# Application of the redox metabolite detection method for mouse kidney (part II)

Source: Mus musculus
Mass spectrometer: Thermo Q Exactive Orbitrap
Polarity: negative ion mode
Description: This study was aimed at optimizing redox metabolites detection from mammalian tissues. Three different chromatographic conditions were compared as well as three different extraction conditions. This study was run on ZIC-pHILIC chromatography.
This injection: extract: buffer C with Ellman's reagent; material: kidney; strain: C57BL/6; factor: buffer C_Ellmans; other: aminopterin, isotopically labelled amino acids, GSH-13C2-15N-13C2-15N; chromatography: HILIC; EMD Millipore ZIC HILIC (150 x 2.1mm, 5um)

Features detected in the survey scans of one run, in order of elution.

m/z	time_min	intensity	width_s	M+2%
221.067	6.57	3.6e5	17	-
371.052	6.57	1.5e5	10	-
99.045	6.57	1.4e5	27	-
410.041	6.57	1.0e5	9	-
191.010	6.57	1.0e5	22	-
131.035	6.57	1.0e5	76	-
417.572	6.59	4.0e5	16	-
464.189	6.59	1.5e5	18	-
216.099	6.59	1.5e5	15	-
393.034	6.59	1.3e5	12	-
98.490	6.59	1.2e5	30	-
113.024	6.59	1.1e5	44	-
129.014	6.59	9.9e4	7	-
429.092	6.59	9.4e4	9	-
390.037	6.62	2.1e5	13	-
399.032	6.62	1.3e5	13	-
412.110	6.62	1.2e5	20	-
384.051	6.63	2.7e5	36	-
404.168	6.63	1.1e5	27	-
337.056	6.64	1.4e5	10	-
158.046	6.64	1.4e5	19	-
457.157	6.64	1.3e5	12	-
278.013	6.64	1.2e5	25	-
108.050	6.64	9.7e4	16	-
391.033	6.66	7.0e5	19	-
189.088	6.66	3.5e5	22	-
191.011	6.66	1.9e5	10	-
191.028	6.66	1.5e5	19	-
294.994	6.69	8.4e5	30	-
316.152	6.69	4.6e5	15	-
213.001	6.69	2.3e5	21	-
293.997	6.69	2.2e5	24	-
836.157	6.69	1.7e5	18	-
363.075	6.69	1.4e5	15	-
217.016	6.69	1.2e5	18	-
160.950	6.69	1.1e5	15	-
159.030	6.69	1.0e5	22	-
217.108	6.71	8.9e5	18	-
322.003	6.71	4.4e5	22	-
222.098	6.71	2.1e5	24	-
405.030	6.71	1.4e5	13	-
131.024	6.74	1.7e5	27	-
350.110	6.74	1.6e5	16	-
150.042	6.74	1.5e5	21	-
157.572	6.74	1.4e5	15	-
304.067	6.74	1.3e5	34	-
155.108	6.74	1.3e5	39	-
171.066	6.74	1.2e5	107	-
207.998	6.74	1.1e5	37	-
129.025	6.74	1.1e5	16	-
293.114	6.76	4.3e5	16	-
168.082	6.76	2.9e5	171	-
153.030	6.76	1.5e5	27	-
166.054	6.79	5.0e5	110	-
343.054	6.79	3.2e5	18	-
334.023	6.79	2.3e5	18	-
244.066	6.79	2.2e5	18	-
228.124	6.79	1.9e5	16	-
191.011	6.79	1.5e5	13	-
205.160	6.79	1.3e5	107	-
380.157	6.79	1.2e5	16	-
180.034	6.79	1.2e5	16	-
187.098	6.81	7.3e5	16	-
242.028	6.81	7.2e5	16	5
115.004	6.81	6.6e5	19	-
289.029	6.81	2.9e5	16	-
372.971	6.81	2.8e5	27	-
152.023	6.81	2.6e5	19	-
275.997	6.81	2.3e5	27	-
299.136	6.81	1.8e5	12	-
228.997	6.81	1.7e5	16	-
93.045	6.81	1.2e5	15	-
149.046	6.84	3.3e5	18	-
319.987	6.84	2.6e5	22	-
146.082	6.84	2.4e5	19	-
325.042	6.84	2.2e5	14	-
405.985	6.86	4.1e5	46	-
354.063	6.86	4.6e5	16	2
249.055	6.86	1.5e5	15	-
108.020	6.86	1.3e5	18	-
280.069	6.88	1.3e5	15	-
76.970	6.89	6.2e5	87	-
249.008	6.89	1.2e5	16	-
303.060	6.89	9.6e4	15	-
91.022	6.91	6.7e5	173	-
95.980	6.91	5.0e5	120	-
327.012	6.91	4.0e5	16	-
233.030	6.91	1.3e5	13	-
348.994	6.91	1.0e5	17	-
171.103	6.94	8.8e5	18	-
632.175	6.94	2.6e5	107	-
78.959	6.94	1.5e5	9	-
378.015	6.94	1.0e5	18	-
305.030	6.96	6.7e5	12	-
174.978	6.99	6.1e5	16	-
173.057	6.99	4.9e5	16	-
328.981	6.99	2.2e5	11	-
233.078	6.99	1.7e5	23	-
374.086	6.99	1.5e5	15	-
356.033	7.01	9.7e5	15	1
